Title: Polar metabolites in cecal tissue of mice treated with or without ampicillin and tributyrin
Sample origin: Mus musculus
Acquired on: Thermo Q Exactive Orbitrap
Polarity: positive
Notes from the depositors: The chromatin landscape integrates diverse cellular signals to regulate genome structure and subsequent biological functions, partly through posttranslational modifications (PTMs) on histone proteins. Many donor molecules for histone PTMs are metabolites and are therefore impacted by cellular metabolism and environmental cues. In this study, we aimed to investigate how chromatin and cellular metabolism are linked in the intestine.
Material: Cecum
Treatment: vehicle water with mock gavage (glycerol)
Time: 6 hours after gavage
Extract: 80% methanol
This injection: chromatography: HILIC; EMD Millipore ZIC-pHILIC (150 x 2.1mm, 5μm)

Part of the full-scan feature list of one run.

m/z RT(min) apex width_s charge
113.071 12.04 7.6e4 70 -
256.166 12.04 5.9e4 24 -
105.068 12.04 5.9e4 27 -
246.181 12.04 5.2e4 20 -
276.196 12.08 3.5e5 67 1
218.114 12.08 2.9e5 16 1
201.087 12.08 2.8e5 16 -
87.044 12.08 2.3e5 20 -
99.055 12.08 1.3e5 41 -
89.079 12.08 1.1e5 78 -
131.082 12.08 1.0e5 20 -
143.082 12.08 9.1e4 70 -
101.115 12.08 8.7e4 70 -
232.040 12.08 7.7e4 29 -
157.097 12.08 7.2e4 65 -
168.096 12.08 6.9e4 72 -
129.139 12.08 6.0e4 41 -
152.071 12.08 5.4e4 65 -
277.095 12.08 4.1e4 20 -
218.223 12.08 4.0e4 16 -
130.123 12.08 4.0e4 16 -
87.092 12.08 3.7e4 25 -
548.268 12.08 7.1e4 16 1
825.174 12.08 3.9e4 25 2
61.040 12.11 3.7e5 76 -
297.144 12.11 2.6e5 14 1
136.076 12.11 1.7e5 16 -
205.068 12.11 1.4e5 16 -
315.158 12.11 1.2e5 29 -
265.131 12.11 1.0e5 14 -
174.085 12.11 9.9e4 16 -
209.069 12.11 6.9e4 18 -
278.223 12.11 4.6e4 29 -
126.077 12.11 4.5e4 63 -
234.097 12.11 4.2e4 16 -
277.089 12.11 4.0e4 22 -
202.107 12.11 4.0e4 29 -
123.044 12.11 3.9e4 14 -
280.263 12.11 3.8e4 20 -
180.159 12.11 3.7e4 24 -
119.083 12.11 3.7e4 24 -
169.134 12.11 3.6e4 8 -
461.139 12.12 6.6e4 20 1
445.165 12.12 5.4e4 18 1
165.055 12.14 2.4e5 14 -
191.105 12.14 1.2e5 12 -
172.119 12.14 7.9e4 12 -
236.073 12.14 7.0e4 20 -
145.100 12.14 7.0e4 12 -
115.086 12.14 5.1e4 67 -
825.425 12.15 4.0e4 31 -
164.128 12.17 4.3e5 10 -
244.094 12.17 2.8e5 16 -
103.086 12.17 2.1e5 16 -
193.097 12.17 1.1e5 8 -
415.230 12.17 8.2e4 14 -
293.063 12.17 8.1e4 12 -
158.154 12.17 7.9e4 68 -
106.075 12.17 6.0e4 29 -
167.082 12.17 4.4e4 29 -
226.045 12.17 4.1e4 18 -
218.043 12.17 4.0e4 10 -
267.128 12.17 3.6e4 22 -
156.077 12.17 3.6e4 20 -
132.113 12.21 4.2e5 10 -
130.097 12.21 3.7e5 12 -
161.092 12.21 2.3e5 23 -
135.101 12.21 2.1e5 87 -
102.102 12.21 1.4e5 10 -
138.068 12.21 1.1e5 8 -
70.065 12.21 1.0e5 53 -
278.613 12.21 9.6e4 14 -
228.182 12.21 6.3e4 12 -
213.123 12.21 5.2e4 14 -
207.159 12.21 5.0e4 43 -
121.076 12.21 4.8e4 8 -
556.219 12.21 7.2e4 18 1
202.228 12.24 5.5e5 14 1
112.087 12.24 1.8e5 33 -
116.107 12.24 1.8e5 14 -
101.617 12.24 1.1e5 14 -
173.129 12.24 4.6e4 18 -
157.170 12.24 4.1e4 35 -
117.138 12.24 3.6e4 14 -
284.197 12.27 2.8e5 12 1
339.264 12.27 7.4e4 12 -
110.071 12.27 5.8e4 70 -
195.088 12.27 3.9e4 39 -
117.066 12.31 4.0e5 22 -
257.153 12.31 1.0e5 14 -
168.065 12.31 9.6e4 14 -
169.046 12.31 7.7e4 55 -
185.023 12.31 4.1e4 43 -
173.117 12.31 4.1e4 59 -
230.114 12.31 3.6e4 22 -
246.108 12.31 3.6e4 22 -
88.112 12.34 4.4e5 62 -
176.128 12.34 2.0e5 18 -
117.102 12.34 1.6e5 27 -
188.128 12.34 1.3e5 74 -
